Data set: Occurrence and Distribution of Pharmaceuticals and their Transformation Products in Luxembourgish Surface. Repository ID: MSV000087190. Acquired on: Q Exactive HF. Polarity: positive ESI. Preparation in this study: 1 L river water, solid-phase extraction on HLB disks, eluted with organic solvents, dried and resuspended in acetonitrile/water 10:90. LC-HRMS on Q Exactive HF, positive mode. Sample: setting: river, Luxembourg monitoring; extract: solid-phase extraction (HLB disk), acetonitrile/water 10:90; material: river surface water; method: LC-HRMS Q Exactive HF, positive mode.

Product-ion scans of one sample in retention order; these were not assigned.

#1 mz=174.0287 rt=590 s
{113.964, 59}
{116.966, 113}
{130.982, 83}
{131.953, 63}
{146.081, 63}
{156.074, 62}
{159.013, 172}
{159.985, 136}
{160.013, 999}
{174.030, 75}

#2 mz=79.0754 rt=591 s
{61.011, 361}
{62.019, 90}
{63.998, 999}

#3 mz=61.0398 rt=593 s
{61.029, 237}
{61.040, 999}
{61.048, 676}
{61.065, 437}
{61.078, 64}
{61.084, 232}

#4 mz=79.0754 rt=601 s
{61.011, 350}
{62.019, 81}
{63.998, 999}

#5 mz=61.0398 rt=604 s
{61.029, 231}
{61.040, 999}
{61.042, 130}
{61.048, 733}
{61.065, 529}
{61.078, 70}
{61.084, 244}

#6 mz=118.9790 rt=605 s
{90.948, 65}
{91.054, 999}
{104.963, 86}

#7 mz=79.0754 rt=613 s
{61.011, 349}
{62.019, 81}
{63.998, 999}

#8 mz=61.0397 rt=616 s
{60.931, 9}
{61.011, 33}
{61.029, 244}
{61.040, 999}
{61.042, 134}
{61.048, 807}
{61.065, 600}
{61.078, 93}
{61.084, 296}

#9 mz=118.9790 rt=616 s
{90.948, 65}
{91.054, 999}
{104.963, 101}

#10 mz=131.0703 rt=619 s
{59.049, 240}
{68.943, 290}
{70.065, 222}
{88.076, 361}
{91.054, 544}
{131.069, 999}

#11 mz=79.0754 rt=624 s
{61.011, 353}
{62.019, 80}
{63.998, 999}

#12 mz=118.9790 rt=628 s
{90.948, 55}
{91.054, 999}
{104.963, 106}

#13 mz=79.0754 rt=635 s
{61.011, 338}
{62.019, 83}
{63.998, 999}

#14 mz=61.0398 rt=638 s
{61.011, 45}
{61.029, 195}
{61.040, 999}
{61.048, 761}
{61.065, 686}
{61.078, 94}
{61.084, 262}

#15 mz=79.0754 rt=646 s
{61.011, 356}
{62.019, 82}
{63.998, 999}

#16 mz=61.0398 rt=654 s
{52.468, 10}
{61.040, 999}
{61.042, 133}

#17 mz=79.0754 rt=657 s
{61.011, 363}
{62.019, 87}
{63.998, 999}

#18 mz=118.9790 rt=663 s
{90.948, 49}
{91.054, 999}
{104.963, 63}

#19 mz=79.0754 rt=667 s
{61.011, 356}
{62.019, 79}
{63.998, 999}

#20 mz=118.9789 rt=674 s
{90.948, 67}
{91.054, 999}
{104.963, 88}

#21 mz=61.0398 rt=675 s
{61.011, 37}
{61.029, 181}
{61.040, 999}
{61.042, 138}
{61.048, 745}
{61.065, 848}
{61.078, 107}
{61.084, 383}

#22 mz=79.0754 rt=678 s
{61.011, 347}
{62.019, 84}
{63.998, 999}

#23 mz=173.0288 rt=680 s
{111.044, 62}
{130.982, 63}
{144.998, 73}
{155.070, 65}
{156.998, 44}
{159.013, 999}
{173.029, 102}

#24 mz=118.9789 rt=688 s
{91.054, 999}
{104.963, 70}

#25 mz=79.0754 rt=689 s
{61.011, 334}
{62.019, 86}
{63.998, 999}

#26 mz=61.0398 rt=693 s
{61.011, 46}
{61.029, 151}
{61.040, 948}
{61.042, 126}
{61.048, 779}
{61.065, 999}
{61.078, 132}
{61.084, 453}

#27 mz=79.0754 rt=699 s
{61.011, 341}
{62.019, 79}
{63.998, 999}

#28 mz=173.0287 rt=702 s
{111.044, 67}
{130.982, 63}
{144.997, 67}
{155.070, 75}
{156.998, 42}
{159.013, 999}
{173.029, 109}

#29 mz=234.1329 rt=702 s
{50.940, 49}
{126.053, 105}
{130.977, 999}
{173.081, 69}
{206.082, 88}
{211.131, 96}
{216.102, 74}
{216.139, 109}
{216.160, 130}
{217.107, 154}

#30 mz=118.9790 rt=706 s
{91.054, 999}
{104.963, 62}
{117.070, 42}

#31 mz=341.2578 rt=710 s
{96.081, 48}
{114.091, 50}
{209.165, 100}
{210.168, 175}
{227.175, 65}
{228.179, 121}
{323.251, 999}
{341.262, 717}

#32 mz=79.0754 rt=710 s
{61.011, 353}
{62.019, 81}
{63.998, 999}

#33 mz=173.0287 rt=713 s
{111.044, 61}
{130.982, 62}
{144.998, 69}
{155.070, 68}
{156.998, 48}
{159.013, 999}
{173.029, 124}

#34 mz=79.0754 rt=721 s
{61.011, 344}
{62.019, 75}
{63.998, 999}

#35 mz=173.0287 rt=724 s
{111.044, 80}
{116.966, 41}
{130.982, 63}
{144.997, 68}
{155.070, 97}
{159.013, 999}
{173.029, 118}

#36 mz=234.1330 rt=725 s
{115.952, 44}
{126.053, 162}
{130.977, 999}
{148.988, 63}
{188.071, 67}
{216.102, 84}
{216.138, 87}
{216.159, 155}
{217.107, 155}

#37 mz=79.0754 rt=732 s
{61.011, 351}
{62.019, 82}
{63.998, 999}

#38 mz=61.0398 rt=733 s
{61.011, 21}
{61.029, 103}
{61.040, 744}
{61.042, 121}
{61.048, 665}
{61.065, 999}
{61.084, 389}

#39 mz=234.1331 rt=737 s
{126.053, 109}
{130.977, 999}
{146.094, 146}
{173.080, 78}
{188.106, 76}
{206.081, 159}
{212.173, 73}
{216.102, 119}
{216.161, 69}
{217.107, 172}

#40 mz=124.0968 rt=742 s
{56.050, 969}
{59.930, 493}
{68.049, 373}
{79.054, 402}
{96.044, 476}
{96.081, 336}
{106.065, 477}
{106.075, 999}
{107.086, 569}
{109.052, 905}

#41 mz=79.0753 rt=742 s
{61.011, 362}
{62.019, 80}
{63.998, 999}

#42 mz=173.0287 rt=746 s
{101.060, 41}
{111.044, 95}
{116.966, 43}
{129.055, 46}
{130.982, 55}
{144.997, 67}
{155.070, 107}
{156.998, 45}
{159.013, 999}
{173.029, 117}

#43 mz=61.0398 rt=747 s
{58.998, 12}
{61.040, 999}
{61.042, 148}

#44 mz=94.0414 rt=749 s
{53.039, 19}
{65.039, 14}
{66.047, 154}
{92.058, 14}
{94.041, 999}

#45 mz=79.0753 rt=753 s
{61.011, 358}
{62.019, 80}
{63.998, 999}

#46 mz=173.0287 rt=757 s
{101.060, 49}
{111.044, 113}
{116.966, 42}
{129.055, 55}
{130.982, 62}
{144.997, 71}
{155.070, 128}
{156.998, 45}
{159.013, 999}
{173.029, 139}

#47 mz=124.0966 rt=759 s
{56.050, 999}
{68.983, 308}
{81.070, 694}
{96.044, 622}
{96.081, 748}
{106.065, 437}
{106.075, 663}
{107.085, 382}

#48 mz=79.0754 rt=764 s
{61.011, 360}
{62.019, 81}
{63.998, 999}

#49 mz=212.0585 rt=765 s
{91.054, 16}
{100.076, 73}
{156.088, 394}
{194.048, 35}
{194.117, 37}
{195.056, 82}
{212.059, 999}

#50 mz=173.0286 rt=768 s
{101.060, 48}
{111.044, 112}
{129.055, 53}
{130.982, 60}
{144.998, 62}
{155.070, 135}
{156.998, 41}
{159.013, 999}
{173.029, 134}

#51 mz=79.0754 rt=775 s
{61.011, 337}
{62.019, 81}
{63.998, 999}

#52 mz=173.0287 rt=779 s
{101.060, 55}
{111.044, 116}
{129.055, 59}
{130.982, 65}
{144.998, 60}
{155.070, 137}
{156.997, 46}
{159.013, 999}
{173.029, 137}

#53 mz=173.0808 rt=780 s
{101.060, 56}
{111.044, 133}
{129.055, 67}
{130.982, 60}
{144.998, 67}
{155.070, 161}
{156.997, 41}
{159.013, 999}
{173.079, 530}

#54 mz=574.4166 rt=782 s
{129.102, 63}
{209.165, 40}
{322.249, 132}
{435.333, 680}
{453.343, 999}

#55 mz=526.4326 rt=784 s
{74.096, 276}
{209.165, 61}
{322.249, 183}
{340.259, 42}
{435.333, 841}
{453.343, 999}

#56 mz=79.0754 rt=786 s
{61.011, 351}
{62.019, 82}
{63.998, 999}

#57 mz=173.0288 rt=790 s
{101.060, 61}
{111.044, 151}
{129.055, 64}
{130.982, 55}
{144.998, 68}
{155.070, 172}
{159.013, 999}
{173.029, 142}

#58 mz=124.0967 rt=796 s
{56.050, 700}
{79.054, 406}
{82.073, 363}
{96.044, 579}
{96.052, 479}
{96.081, 999}
{106.075, 920}
{107.086, 430}
{109.967, 576}

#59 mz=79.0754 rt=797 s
{61.011, 356}
{62.019, 77}
{63.998, 999}

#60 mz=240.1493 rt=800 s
{71.073, 6}
{72.081, 9}
{141.028, 9}
{168.039, 17}
{169.047, 24}
{180.081, 7}
{222.086, 7}
{240.149, 999}

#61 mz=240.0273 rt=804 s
{103.075, 6}
{152.959, 5}
{168.039, 10}
{169.047, 13}
{180.081, 11}
{209.819, 5}
{209.830, 6}
{240.028, 999}

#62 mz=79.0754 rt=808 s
{61.011, 362}
{62.019, 77}
{63.998, 999}

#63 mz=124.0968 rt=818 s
{56.050, 591}
{59.930, 290}
{80.049, 364}
{96.081, 343}
{103.862, 294}
{104.071, 656}
{106.075, 999}
{109.052, 335}

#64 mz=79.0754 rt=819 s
{61.011, 341}
{62.019, 83}
{63.998, 999}

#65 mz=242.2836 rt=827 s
{57.070, 22}
{142.159, 18}
{168.057, 363}
{186.068, 157}
{242.284, 999}

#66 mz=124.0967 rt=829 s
{56.050, 890}
{59.930, 449}
{81.070, 612}
{82.073, 780}
{82.975, 468}
{83.060, 523}
{96.081, 999}
{104.071, 550}
{106.065, 673}
{106.075, 660}

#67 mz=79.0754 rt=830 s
{61.011, 340}
{62.019, 82}
{63.998, 999}

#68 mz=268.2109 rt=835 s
{132.044, 460}
{180.081, 999}
{208.076, 100}
{254.081, 444}

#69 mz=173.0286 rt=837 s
{83.049, 55}
{101.060, 80}
{111.044, 213}
{116.966, 54}
{129.055, 78}
{130.982, 65}
{144.998, 72}
{155.070, 245}
{159.013, 999}
{173.029, 162}

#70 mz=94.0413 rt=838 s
{65.039, 17}
{66.047, 150}
{92.058, 9}
{94.041, 999}

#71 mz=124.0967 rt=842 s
{56.050, 682}
{57.934, 335}
{81.070, 369}
{82.073, 396}
{96.044, 416}
{96.089, 338}
{104.071, 415}
{106.065, 502}
{106.075, 999}
{109.052, 377}

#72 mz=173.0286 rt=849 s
{83.049, 48}
{101.060, 75}
{111.044, 192}
{129.055, 81}
{130.982, 58}
{131.085, 48}
{144.997, 61}
{155.070, 219}
{159.013, 999}
{173.029, 155}

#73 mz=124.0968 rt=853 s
{56.050, 356}
{80.049, 281}
{96.081, 827}
{104.071, 380}
{106.075, 999}

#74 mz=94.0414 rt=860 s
{53.039, 17}
{66.047, 155}
{92.058, 17}
{94.041, 999}

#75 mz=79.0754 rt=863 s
{61.011, 365}
{62.019, 87}
{63.998, 999}

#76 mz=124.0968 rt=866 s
{56.050, 825}
{59.930, 733}
{81.070, 647}
{82.073, 936}
{92.050, 838}
{96.081, 900}
{106.065, 661}
{106.075, 795}
{109.052, 999}
{109.967, 874}

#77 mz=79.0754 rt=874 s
{61.011, 363}
{62.019, 79}
{62.990, 41}
{63.998, 999}

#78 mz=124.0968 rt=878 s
{56.050, 884}
{79.054, 418}
{81.070, 401}
{82.073, 491}
{96.081, 869}
{104.071, 377}
{106.071, 402}
{106.075, 999}
{116.134, 373}
{121.996, 381}

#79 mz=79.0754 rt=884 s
{61.011, 355}
{62.019, 86}
{63.998, 999}

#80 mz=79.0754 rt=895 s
{61.011, 347}
{62.019, 91}
{63.998, 999}

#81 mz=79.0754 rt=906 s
{61.011, 365}
{62.019, 78}
{63.998, 999}

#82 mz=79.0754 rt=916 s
{61.011, 355}
{62.019, 83}
{62.990, 41}
{63.998, 999}

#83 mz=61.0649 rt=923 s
{61.011, 10}
{61.040, 384}
{61.042, 49}
{61.048, 302}
{61.065, 999}
{61.084, 200}

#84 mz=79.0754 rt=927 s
{61.011, 371}
{62.019, 80}
{63.998, 999}

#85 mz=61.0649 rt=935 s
{61.011, 7}
{61.040, 339}
{61.042, 44}
{61.048, 259}
{61.065, 999}
{61.084, 170}

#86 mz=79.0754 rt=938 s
{61.011, 353}
{62.019, 76}
{63.998, 999}

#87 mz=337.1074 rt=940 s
{101.060, 636}
{109.065, 704}
{121.101, 742}
{123.081, 695}
{250.039, 800}
{273.148, 826}
{273.184, 991}
{301.179, 999}
{319.189, 812}
{337.105, 672}

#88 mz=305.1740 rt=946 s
{151.075, 130}
{163.075, 192}
{205.122, 275}
{221.117, 178}
{227.143, 138}
{231.101, 143}
{245.153, 185}
{259.169, 168}
{287.163, 372}
{305.173, 999}

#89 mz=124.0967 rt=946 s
{56.050, 683}
{78.956, 402}
{82.073, 662}
{96.081, 577}
{98.123, 421}
{101.858, 500}
{106.075, 999}
{109.967, 562}

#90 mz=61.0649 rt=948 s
{61.011, 8}
{61.040, 329}
{61.048, 210}
{61.065, 999}
{61.084, 141}

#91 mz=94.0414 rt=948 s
{53.039, 16}
{65.039, 17}
{66.047, 152}
{92.057, 10}
{94.041, 999}

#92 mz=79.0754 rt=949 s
{61.011, 364}
{62.019, 85}
{63.998, 999}

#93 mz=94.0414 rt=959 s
{65.039, 18}
{66.047, 156}
{94.041, 999}

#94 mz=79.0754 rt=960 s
{61.011, 367}
{62.019, 80}
{63.998, 999}

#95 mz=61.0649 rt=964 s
{58.956, 5}
{61.065, 999}

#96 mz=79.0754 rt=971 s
{61.011, 368}
{62.019, 97}
{63.998, 999}

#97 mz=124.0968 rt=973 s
{56.050, 846}
{59.931, 719}
{81.070, 674}
{82.073, 665}
{83.060, 711}
{95.888, 506}
{96.089, 654}
{106.075, 999}
{109.052, 716}
{109.967, 912}

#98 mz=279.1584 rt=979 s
{55.055, 134}
{107.086, 141}
{139.039, 179}
{149.024, 147}
{215.143, 154}
{219.138, 229}
{233.153, 385}
{261.148, 320}
{261.185, 138}
{279.157, 999}

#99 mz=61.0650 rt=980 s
{61.011, 8}
{61.040, 312}
{61.048, 145}
{61.065, 999}
{61.087, 6}

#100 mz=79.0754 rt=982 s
{61.011, 348}
{62.019, 76}
{63.998, 999}

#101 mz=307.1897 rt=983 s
{109.065, 106}
{123.081, 119}
{151.075, 999}
{189.128, 313}
{207.138, 450}
{247.169, 106}
{261.185, 106}
{271.170, 144}
{289.180, 300}
{307.188, 681}

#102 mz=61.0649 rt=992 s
{61.040, 292}
{61.065, 999}

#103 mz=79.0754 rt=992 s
{61.011, 359}
{62.019, 72}
{63.998, 999}

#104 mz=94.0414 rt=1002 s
{55.905, 9}
{66.047, 137}
{94.041, 999}

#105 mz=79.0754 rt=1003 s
{61.011, 337}
{62.019, 70}
{63.998, 999}

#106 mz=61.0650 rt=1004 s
{61.040, 255}
{61.065, 999}

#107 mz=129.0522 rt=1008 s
{59.049, 260}
{69.070, 719}
{83.085, 314}
{86.096, 999}
{112.076, 987}

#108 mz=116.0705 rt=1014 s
{56.050, 531}
{60.045, 162}
{70.065, 137}
{71.049, 215}
{74.060, 77}
{74.096, 202}
{84.044, 999}
{88.076, 486}
{99.044, 73}
{116.071, 595}

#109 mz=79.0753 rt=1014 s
{61.011, 359}
{62.019, 76}
{63.998, 999}

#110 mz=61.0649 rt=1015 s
{61.040, 259}
{61.065, 999}
{61.087, 6}

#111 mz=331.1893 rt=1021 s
{121.101, 55}
{151.075, 481}
{239.179, 54}
{267.174, 176}
{271.169, 97}
{285.185, 207}
{295.168, 77}
{313.179, 244}
{313.214, 67}
{331.188, 999}

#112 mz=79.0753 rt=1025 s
{61.011, 335}
{62.019, 83}
{63.998, 999}

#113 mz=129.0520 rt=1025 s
{50.999, 297}
{53.897, 314}
{55.054, 445}
{69.070, 695}
{83.085, 417}
{83.108, 297}
{84.917, 307}
{86.096, 999}
{101.886, 317}
{112.076, 850}

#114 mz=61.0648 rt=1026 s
{61.040, 218}
{61.065, 999}
{61.087, 7}

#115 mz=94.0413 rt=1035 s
{53.039, 19}
{65.039, 17}
{66.046, 144}
{94.041, 999}

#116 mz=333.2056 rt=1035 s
{95.085, 95}
{107.085, 95}
{109.101, 99}
{122.081, 157}
{269.190, 187}
{273.184, 122}
{287.201, 201}
{297.184, 134}
{315.195, 389}
{333.204, 999}

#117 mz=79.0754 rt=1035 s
{61.011, 335}
{62.019, 79}
{63.998, 999}

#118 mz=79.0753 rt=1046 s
{61.011, 382}
{62.019, 91}
{63.998, 999}
